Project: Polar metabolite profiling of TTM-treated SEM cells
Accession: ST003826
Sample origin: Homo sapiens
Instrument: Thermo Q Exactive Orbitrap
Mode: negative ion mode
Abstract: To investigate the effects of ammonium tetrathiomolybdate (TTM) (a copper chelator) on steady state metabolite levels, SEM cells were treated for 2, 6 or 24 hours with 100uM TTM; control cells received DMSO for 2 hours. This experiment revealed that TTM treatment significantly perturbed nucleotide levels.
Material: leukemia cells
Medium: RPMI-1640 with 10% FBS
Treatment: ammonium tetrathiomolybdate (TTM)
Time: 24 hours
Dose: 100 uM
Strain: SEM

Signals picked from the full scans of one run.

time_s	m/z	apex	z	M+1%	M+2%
403	439.035	5.7e5	-	-	-
403	393.084	4.7e5	-	-	-
403	261.024	4.6e5	-	-	-
403	361.041	3.8e5	-	-	-
403	527.005	3.5e5	-	-	-
403	323.040	3.3e5	-	-	-
403	365.089	3.2e5	-	-	-
403	259.026	3.0e5	-	-	-
403	376.069	2.9e5	-	-	-
403	123.045	2.7e5	-	-	-
404	377.053	3.4e6	1	13	-
404	155.046	2.7e6	-	-	-
404	363.037	2.2e6	1	15	-
404	333.027	2.2e6	-	-	-
404	277.037	2.1e6	-	-	-
404	419.063	1.5e6	-	-	-
404	156.030	1.4e6	-	-	-
404	172.030	1.3e6	-	-	-
404	319.047	1.3e6	-	-	-
404	433.043	1.1e6	-	-	-
404	347.042	9.2e5	-	-	-
404	362.041	6.1e5	-	-	-
404	332.030	5.9e5	-	-	-
404	391.088	5.9e5	-	-	-
404	387.037	5.2e5	-	-	-
404	405.067	4.8e5	-	-	-
404	397.062	4.3e5	-	-	-
404	381.970	4.1e5	-	-	-
404	154.051	3.9e5	-	-	-
404	332.042	3.9e5	-	-	-
404	432.046	3.9e5	-	-	-
404	200.997	3.6e5	-	-	-
404	118.004	3.3e5	-	-	-
404	170.046	3.3e5	-	-	-
404	96.009	3.2e5	-	-	-
404	111.045	3.2e5	-	-	-
405	203.019	2.3e6	-	-	-
405	387.820	9.2e5	-	-	-
405	376.056	8.6e5	-	-	-
405	246.029	8.0e5	-	-	-
405	505.063	7.5e5	-	-	-
405	237.124	7.2e5	-	-	-
405	172.991	6.8e5	-	-	-
405	401.052	5.8e5	-	-	-
405	380.986	5.6e5	-	-	-
405	112.040	5.0e5	-	-	-
405	171.102	4.9e5	-	-	-
405	389.053	4.0e5	-	-	-
405	389.818	3.7e5	-	-	-
405	148.994	3.7e5	-	-	-
405	278.059	3.1e5	-	-	-
405	481.100	3.0e5	-	-	-
405	331.047	2.8e5	-	-	-
406	349.058	2.2e6	-	-	-
406	463.053	1.8e6	1	19	-
406	556.981	1.5e6	1	32	-
406	126.905	1.1e6	-	-	-
406	132.030	8.1e5	-	-	-
406	192.980	6.8e5	-	-	-
406	191.056	6.5e5	-	-	-
406	215.837	6.4e5	-	-	-
406	355.051	6.4e5	-	-	-
406	462.056	5.9e5	-	-	-
406	393.067	5.0e5	-	-	-
406	134.046	4.6e5	-	-	-
406	417.048	3.9e5	-	-	-
406	199.170	3.9e5	-	-	-
406	369.067	3.9e5	-	-	-
406	268.046	3.5e5	-	-	-
406	375.037	3.4e5	-	-	-
406	405.084	3.3e5	-	-	-
406	306.035	2.6e5	-	-	-
407	323.025	3.4e6	1	13	-
407	330.015	2.4e6	-	-	-
407	72.993	1.3e6	-	-	-
407	244.014	1.2e6	-	-	-
407	304.048	7.9e5	-	-	-
407	554.983	5.8e5	-	-	-
407	431.063	5.6e5	-	-	-
407	398.093	3.5e5	-	-	-
408	361.057	1.6e6	-	-	-
408	171.066	1.5e6	-	-	-
408	275.056	7.2e5	-	-	-
408	272.077	6.3e5	-	-	-
408	127.076	4.9e5	-	-	-
408	137.035	3.9e5	-	-	-
408	161.002	3.7e5	-	-	-
408	334.030	3.2e5	-	-	-
410	71.014	2.1e6	-	-	-
410	106.041	1.7e6	-	-	-
410	174.040	7.1e5	-	-	-
410	115.003	4.5e5	-	-	-
410	158.046	4.2e5	-	-	-
410	164.035	2.6e5	-	-	-
411	276.052	2.3e6	-	-	-
411	354.067	1.8e6	-	-	-
411	409.062	7.8e5	-	-	-
411	348.062	5.5e5	-	-	-
411	393.095	5.2e5	-	-	-
411	239.019	4.3e5	-	-	-
411	231.031	3.9e5	-	-	-
411	397.098	3.6e5	-	-	-
411	178.982	3.2e5	-	-	-
411	392.100	3.2e5	-	-	-
411	303.052	2.8e5	-	-	-
412	305.032	2.7e6	-	-	-
412	122.085	2.4e6	-	-	-
412	116.071	1.9e6	-	-	-
412	144.030	1.1e6	-	-	-
412	75.006	5.9e5	-	-	-
412	441.088	5.3e5	-	-	-
412	439.072	4.7e5	-	-	-
412	241.035	4.5e5	-	-	-
412	317.032	3.9e5	-	-	-
412	100.985	3.3e5	-	-	-
412	335.089	3.2e5	-	-	-
412	172.061	3.1e5	-	-	-
412	292.067	2.9e5	-	-	-
412	379.104	2.5e5	-	-	-
413	270.072	2.4e6	1	13	-
413	189.040	1.8e6	-	-	-
413	380.100	8.5e5	-	-	-
413	394.079	5.5e5	-	-	-
413	75.011	5.3e5	-	-	-
413	296.475	5.1e5	-	-	-
413	186.040	4.8e5	-	-	-
413	240.062	4.8e5	-	-	-
413	273.025	3.5e5	-	-	-
413	350.089	3.5e5	-	-	-
413	110.024	3.2e5	-	-	-
413	169.087	2.3e5	-	-	-
414	131.035	3.4e6	-	-	-
414	309.082	1.7e6	-	-	-
414	221.066	1.3e6	-	-	-
414	161.045	1.2e6	-	-	-
414	304.035	6.6e5	-	-	-
414	320.079	4.2e5	-	-	-
414	280.103	3.8e5	-	-	-
414	197.045	3.6e5	-	-	-
414	86.025	3.5e5	-	-	-
414	410.959	3.5e5	-	-	-
414	290.068	3.2e5	-	-	-
415	336.074	1.7e6	1	21	-
415	437.074	9.7e5	-	-	-
415	361.022	8.4e5	-	-	-
415	365.009	4.2e5	-	-	-
415	421.098	3.9e5	-	-	-
415	213.051	3.8e5	-	-	-
415	255.050	3.3e5	-	-	-
415	99.045	3.2e5	-	-	-
415	139.051	3.0e5	-	-	-
415	423.077	2.8e5	-	-	-
415	321.018	2.8e5	-	-	-
415	244.046	2.7e5	-	-	-
415	406.079	2.5e5	-	-	-
415	341.051	2.2e5	-	-	-
415	248.973	2.0e5	-	-	-
417	313.020	1.2e6	-	-	-
417	335.078	6.7e5	-	-	-
417	214.035	6.5e5	-	-	-
417	304.067	4.6e5	-	-	-
417	275.076	3.8e5	-	-	-
417	223.024	2.3e5	-	-	-
417	245.047	2.0e5	-	-	-
418	307.066	3.4e6	1	14	-
418	289.056	2.6e6	-	-	-
418	593.958	1.7e6	1	19	-
418	351.073	1.4e6	-	-	-
418	293.175	1.1e6	-	-	-
418	288.917	8.0e5	-	-	-
418	379.978	7.6e5	-	-	-
418	300.072	5.4e5	-	-	-
418	318.082	5.2e5	-	-	-
418	145.050	4.6e5	-	-	-
418	392.063	4.5e5	-	-	-
418	379.088	4.5e5	-	-	-
418	373.078	4.4e5	-	-	-
418	365.089	3.6e5	-	-	-
418	267.061	3.5e5	-	-	-
418	196.025	3.4e5	-	-	-
418	439.036	3.3e5	-	-	-
418	312.072	2.9e5	-	-	-
418	348.074	2.1e5	-	-	-
419	333.082	1.1e6	-	-	-
419	85.029	6.3e5	-	-	-
419	343.066	6.2e5	-	-	-
419	142.051	5.8e5	-	-	-
419	124.040	5.7e5	-	-	-
419	334.077	5.6e5	-	-	-
419	254.066	5.5e5	-	-	-
419	286.056	4.2e5	-	-	-
419	274.480	3.3e5	-	-	-
419	475.001	3.2e5	-	-	-
419	160.061	3.0e5	-	-	-
419	232.082	2.9e5	-	-	-
419	443.104	2.9e5	-	-	-
420	87.009	2.6e6	-	-	-
420	152.995	1.1e6	-	-	-
420	391.052	5.0e5	-	-	-
420	387.056	4.3e5	-	-	-
420	372.970	3.9e5	-	-	-
420	84.009	3.8e5	-	-	-
420	202.072	3.5e5	-	-	-
420	274.056	3.3e5	-	-	-
420	130.051	3.1e5	-	-	-
420	95.014	3.0e5	-	-	-
420	293.087	2.6e5	-	-	-
420	305.087	2.3e5	-	-	-
421	221.030	9.1e5	-	-	-
421	272.040	5.1e5	-	-	-
421	227.067	4.8e5	-	-	-
421	332.062	3.9e5	-	-	-
421	211.024	3.9e5	-	-	-
421	263.076	3.4e5	-	-	-
422	220.082	4.5e5	-	-	-
422	253.035	4.4e5	-	-	-
422	321.046	3.4e5	-	-	-
422	201.981	3.3e5	-	-	-
422	302.051	3.0e5	-	-	-
422	327.056	2.6e5	-	-	-
424	321.082	7.4e5	-	-	-
424	279.071	5.5e5	-	-	-
424	232.046	4.7e5	-	-	-
424	262.056	4.0e5	-	-	-
424	393.104	3.6e5	-	-	-
424	357.046	3.5e5	-	-	-
424	346.078	3.4e5	-	-	-
424	157.014	3.1e5	-	-	-
424	283.045	3.1e5	-	-	-
424	226.035	2.9e5	-	-	-
424	302.087	2.7e5	-	-	-
424	259.065	2.4e5	-	-	-
424	344.098	2.3e5	-	-	-
424	255.051	2.2e5	-	-	-
425	215.019	2.9e6	1	9	-
425	331.067	2.7e6	1	12	-
425	235.045	2.5e6	-	-	-
425	790.939	2.0e6	-	-	-
425	166.054	2.0e6	-	-	-
425	335.042	1.9e6	-	-	-
425	277.056	1.7e6	-	-	-
425	120.070	1.7e6	-	-	-
425	229.035	1.6e6	-	-	-
425	175.024	1.6e6	-	-	-
425	286.919	1.4e6	-	-	-
425	347.062	1.2e6	-	-	-
425	361.077	1.2e6	1	23	-
425	394.937	1.1e6	-	-	-
425	363.056	1.1e6	-	-	-
425	365.052	1.0e6	-	-	-
425	299.040	9.8e5	-	-	-
425	364.069	9.7e5	-	-	-
425	458.901	7.9e5	-	-	-
425	445.098	7.4e5	-	-	-
425	243.014	7.3e5	-	-	-
425	187.097	6.9e5	-	-	-
425	200.056	6.7e5	-	-	-
425	153.019	6.0e5	-	-	-
425	334.046	5.7e5	-	-	-
425	303.035	4.9e5	-	-	-
425	460.899	4.7e5	-	-	-
425	343.030	4.5e5	-	-	-
425	428.932	4.5e5	-	-	-
425	405.084	4.4e5	-	-	-
425	212.056	4.3e5	-	-	-
425	256.046	4.3e5	-	-	-
425	345.046	4.1e5	-	-	-
425	315.035	3.5e5	-	-	-
425	169.014	3.4e5	-	-	-
425	148.994	3.4e5	-	-	-
425	195.029	3.3e5	-	-	-
425	116.928	3.3e5	-	-	-
425	153.030	3.2e5	-	-	-
425	403.068	3.2e5	-	-	-
425	625.949	3.1e5	-	-	-
425	239.140	2.8e5	-	-	-
425	281.051	2.8e5	-	-	-
425	285.061	2.7e5	-	-	-
425	298.056	2.6e5	-	-	-
425	150.002	2.6e5	-	-	-
425	178.043	2.5e5	-	-	-
425	449.093	2.3e5	-	-	-
426	349.077	2.1e6	1	19	-
426	242.027	1.5e6	-	-	-
426	245.038	6.5e5	-	-	-
426	137.024	5.1e5	-	-	-
426	133.014	4.6e5	-	-	-
426	285.025	4.4e5	-	-	-
426	216.051	4.3e5	-	-	-
426	298.002	4.1e5	-	-	-
426	433.098	3.9e5	-	-	-
426	126.019	3.9e5	-	-	-
426	345.082	3.7e5	-	-	-
426	453.088	3.5e5	-	-	-
426	225.040	3.3e5	-	-	-
426	388.088	3.3e5	-	-	-
426	302.059	2.8e5	-	-	-
426	154.981	2.7e5	-	-	-
426	330.083	2.7e5	-	-	-
426	311.040	2.4e5	-	-	-
427	171.030	1.5e6	-	-	-
427	139.040	6.5e5	-	-	-
427	264.072	5.8e5	-	-	-
427	173.045	3.5e5	-	-	-
427	306.083	2.5e5	-	-	-
428	213.040	3.2e6	1	10	-
428	247.045	2.9e6	-	-	-
428	125.024	1.7e6	-	-	-
428	220.046	1.1e6	-	-	-
428	363.093	9.3e5	-	-	-
428	143.035	9.2e5	-	-	-
428	113.024	8.3e5	-	-	-
428	155.035	7.8e5	-	-	-
428	201.051	5.3e5	-	-	-
428	219.175	4.7e5	-	-	-
428	435.077	4.0e5	-	-	-
428	275.057	2.9e5	-	-	-
428	342.083	2.4e5	-	-	-
429	106.041	2.1e6	-	-	-
429	288.072	1.8e6	1	14	-
429	269.030	1.5e6	-	-	-
429	293.068	9.7e5	-	-	-
429	222.061	7.5e5	-	-	-
429	184.025	7.0e5	-	-	-
429	109.040	6.7e5	-	-	-
429	283.264	6.6e5	-	-	-
429	176.056	5.1e5	-	-	-
429	181.014	4.5e5	-	-	-
429	157.050	4.1e5	-	-	-
429	248.077	3.9e5	-	-	-
429	231.031	3.8e5	-	-	-
429	365.072	3.8e5	-	-	-
429	197.009	3.0e5	-	-	-
429	402.103	2.7e5	-	-	-
430	249.042	3.2e6	1	9	-
430	263.057	1.8e6	-	-	-
430	141.019	5.8e5	-	-	-
430	166.998	4.5e5	-	-	-
430	323.078	4.1e5	-	-	-
430	376.057	3.8e5	-	-	-
430	188.056	3.5e5	-	-	-
430	175.013	3.1e5	-	-	-
430	292.075	2.8e5	-	-	-
430	358.077	2.6e5	-	-	-
432	245.077	1.2e6	-	-	-
432	248.045	5.5e5	-	-	-
432	140.035	5.5e5	-	-	-
432	278.040	5.3e5	-	-	-
432	301.037	5.2e5	-	-	-
432	345.063	4.8e5	-	-	-
432	286.970	4.2e5	-	-	-
432	251.077	3.9e5	-	-	-
432	331.047	3.7e5	-	-	-
432	333.063	2.8e5	-	-	-
432	304.980	2.6e5	-	-	-
433	228.062	1.3e6	-	-	-
433	156.077	5.0e5	-	-	-
433	93.034	4.1e5	-	-	-
433	151.061	2.8e5	-	-	-
433	102.019	2.7e5	-	-	-
434	290.087	3.6e5	-	-	-
434	163.113	2.7e5	-	-	-
435	105.013	2.3e6	-	-	-
435	80.965	1.1e6	-	-	-
435	208.993	8.4e5	-	-	-
435	322.980	3.5e5	-	-	-
435	81.046	3.5e5	-	-	-
435	118.014	3.0e5	-	-	-
436	219.016	9.6e5	-	-	-
436	128.010	3.4e5	-	-	-
440	180.066	1.3e6	-	-	-
440	145.012	6.5e5	-	-	-
440	399.023	6.2e5	-	-	-
440	219.007	4.4e5	-	-	-
441	72.993	3.2e6	-	-	-
441	185.056	9.7e5	-	-	-
441	183.041	3.8e5	-	-	-
441	91.731	3.5e5	-	-	-
442	190.093	2.5e6	-	-	-
442	149.045	1.9e6	-	-	-
442	254.000	1.8e6	-	-	-
442	449.073	1.2e6	-	-	-
442	397.007	1.1e6	-	-	-
442	222.991	5.9e5	-	-	-
442	423.023	5.1e5	-	-	-
443	397.963	3.2e6	-	-	-
443	276.987	3.0e6	-	-	-
443	350.975	2.5e6	-	-	-
443	254.998	2.4e6	-	-	-
443	110.991	2.1e6	-	-	-
443	146.975	1.8e6	-	-	-
443	377.053	1.8e6	-	-	-
443	255.006	1.6e6	-	-	-
443	105.028	1.2e6	-	-	-
443	122.991	1.1e6	-	-	-
443	105.011	1.1e6	-	-	-
443	343.014	1.0e6	-	-	-
443	311.007	1.0e6	-	-	-
443	105.006	6.9e5	-	-	-
443	316.106	6.3e5	-	-	-
